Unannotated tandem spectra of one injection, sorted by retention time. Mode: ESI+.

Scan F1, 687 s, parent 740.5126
117.096 (int. 6)
409.272 (int. 6)
431.283 (int. 5)
447.296 (int. 6)
489.325 (int. 6)
720.830 (int. 8)
721.165 (int. 10)
721.503 (int. 6)
737.508 (int. 6)
740.513 (int. 100)

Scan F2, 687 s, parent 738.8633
117.097 (int. 25)
438.295 (int. 21)
447.298 (int. 24)
460.306 (int. 22)
720.830 (int. 22)
721.168 (int. 27)
735.508 (int. 75)
735.841 (int. 100)
736.174 (int. 59)
736.508 (int. 36)

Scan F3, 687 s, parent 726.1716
409.272 (int. 14)
438.292 (int. 13)
447.297 (int. 12)
467.314 (int. 13)
496.334 (int. 13)
706.156 (int. 53)
706.489 (int. 60)
706.826 (int. 36)
707.158 (int. 15)
726.171 (int. 100)

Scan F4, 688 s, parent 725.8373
409.272 (int. 9)
438.292 (int. 10)
447.296 (int. 9)
467.312 (int. 12)
496.334 (int. 9)
505.338 (int. 8)
706.155 (int. 32)
706.489 (int. 35)
706.824 (int. 18)
725.837 (int. 100)

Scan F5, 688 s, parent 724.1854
438.291 (int. 7)
447.297 (int. 8)
706.156 (int. 17)
706.490 (int. 18)
706.826 (int. 7)
720.831 (int. 70)
721.165 (int. 100)
721.501 (int. 69)
721.836 (int. 33)
722.169 (int. 13)

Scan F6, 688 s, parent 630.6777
158.969 (int. 4)
226.956 (int. 8)
331.215 (int. 4)
409.268 (int. 5)
438.291 (int. 6)
447.295 (int. 4)
467.319 (int. 7)
489.328 (int. 4)
518.349 (int. 4)
630.677 (int. 100)

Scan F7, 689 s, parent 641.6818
117.096 (int. 6)
349.188 (int. 6)
389.249 (int. 5)
409.270 (int. 5)
447.286 (int. 8)
467.315 (int. 8)
489.327 (int. 6)
505.326 (int. 6)
525.352 (int. 7)
641.683 (int. 100)

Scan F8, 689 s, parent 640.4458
117.096 (int. 97)
409.275 (int. 63)
438.288 (int. 65)
447.283 (int. 100)
467.310 (int. 94)
496.327 (int. 70)
505.328 (int. 73)
612.420 (int. 63)
621.412 (int. 95)
637.429 (int. 61)

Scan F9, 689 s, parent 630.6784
117.096 (int. 9)
158.969 (int. 5)
175.138 (int. 5)
226.957 (int. 7)
438.295 (int. 8)
467.312 (int. 5)
525.364 (int. 7)
547.371 (int. 5)
554.380 (int. 5)
630.677 (int. 100)

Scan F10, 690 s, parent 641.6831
117.098 (int. 6)
389.250 (int. 6)
447.287 (int. 6)
467.311 (int. 6)
467.812 (int. 6)
496.332 (int. 9)
505.324 (int. 6)
525.356 (int. 7)
554.377 (int. 6)
641.684 (int. 100)

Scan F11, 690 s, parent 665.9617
226.956 (int. 19)
409.271 (int. 17)
496.333 (int. 19)
525.358 (int. 19)
663.449 (int. 54)
663.696 (int. 100)
663.947 (int. 73)
664.198 (int. 31)
664.455 (int. 30)
665.962 (int. 22)

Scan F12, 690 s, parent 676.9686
117.097 (int. 49)
175.137 (int. 36)
446.298 (int. 33)
496.328 (int. 33)
504.329 (int. 34)
674.453 (int. 48)
674.704 (int. 70)
674.954 (int. 100)
675.209 (int. 51)
675.453 (int. 56)

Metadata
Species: Mus musculus
Acquired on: impact
This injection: infection phase: post; latitude and longitude as deposited: 32.84 N, 117.26 W; extract: 50% methanol; health: healthy; treatment: uninfected control; method: LC-MS C18 positive ESI, maXis Impact; time: day 17 post-infection; material: feces
